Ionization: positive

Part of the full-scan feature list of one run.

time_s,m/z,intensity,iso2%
931,149.029,9.1e0,-
932,648.643,3.2e1,-
932,182.196,1.3e1,-
932,937.570,3.5e1,-
932,634.611,3.4e1,-
932,594.601,3.1e1,-
932,574.532,2.9e1,-
932,606.585,2.8e1,-
932,520.495,2.0e1,-
932,105.955,1.4e1,-
932,698.644,1.1e1,-
933,608.606,3.7e1,-
933,636.645,3.2e1,-
933,580.583,2.9e1,-
933,660.644,2.5e1,-
933,537.514,2.0e1,-
933,521.473,1.1e1,-
933,215.134,7.1e0,-
934,165.992,2.5e1,-
934,534.503,2.5e1,-
934,492.477,1.3e1,-
934,572.521,1.2e1,-
934,714.713,1.2e1,-
934,759.579,9.1e0,-
934,146.981,2.8e1,-
934,715.188,1.9e1,-
934,100.962,1.6e1,-
934,313.279,1.3e1,-
934,653.707,1.2e1,-
935,644.604,2.5e1,-
935,650.669,2.0e1,-
935,594.583,3.2e1,-
935,158.968,1.2e1,-
935,125.974,8.6e0,-
936,580.572,4.3e1,-
936,524.515,3.8e1,-
936,624.651,2.8e1,-
936,593.582,1.9e1,-
936,549.530,1.8e1,-
936,286.913,1.7e1,-
936,556.576,1.6e1,-
936,541.542,1.4e1,-
936,188.980,9.1e0,-
936,648.636,3.3e1,-
936,702.667,2.3e1,-
936,672.636,1.9e1,-
936,656.600,1.5e1,-
936,545.472,9.1e0,-
937,339.348,4.4e1,-
937,610.622,3.1e1,-
937,652.674,2.1e1,-
937,660.655,2.1e1,-
937,674.658,1.8e1,-
937,532.489,1.8e1,-
937,145.957,4.2e1,-
937,562.538,3.4e1,-
937,560.510,2.3e1,-
937,714.683,1.5e1,-
937,482.466,1.5e1,-
937,599.414,1.2e1,-
937,113.963,9.9e0,-
938,112.085,1.2e1,-
938,508.485,3.5e1,-
938,407.340,3.1e1,-
938,145.953,2.9e1,-
938,138.982,2.0e1,-
938,542.568,1.3e1,-
938,965.591,1.1e1,-
939,568.589,4.4e1,-
939,110.018,1.9e1,-
939,548.507,2.9e1,-
939,666.682,1.6e1,-
939,692.687,1.5e1,-
940,953.569,2.6e1,-
940,553.549,2.6e1,-
940,579.568,2.5e1,-
940,676.679,2.3e1,-
940,256.923,9.1e0,-
940,223.990,4.4e1,-
940,645.603,1.6e1,-
941,606.603,3.6e1,-
941,520.493,2.7e1,-
941,429.408,1.8e1,-
941,224.986,1.0e1,-
941,606.590,3.6e1,-
941,596.608,2.8e1,-
941,649.649,1.8e1,-
941,468.445,1.3e1,-
942,590.566,3.1e1,-
942,574.536,2.7e1,-
942,534.503,2.7e1,-
942,577.554,2.6e1,-
942,906.570,2.2e1,-
942,649.633,1.7e1,-
942,244.895,1.4e1,-
942,872.512,1.3e1,-
942,583.612,1.3e1,-
942,559.509,1.2e1,-
942,538.531,4.4e1,-
942,620.605,4.1e1,-
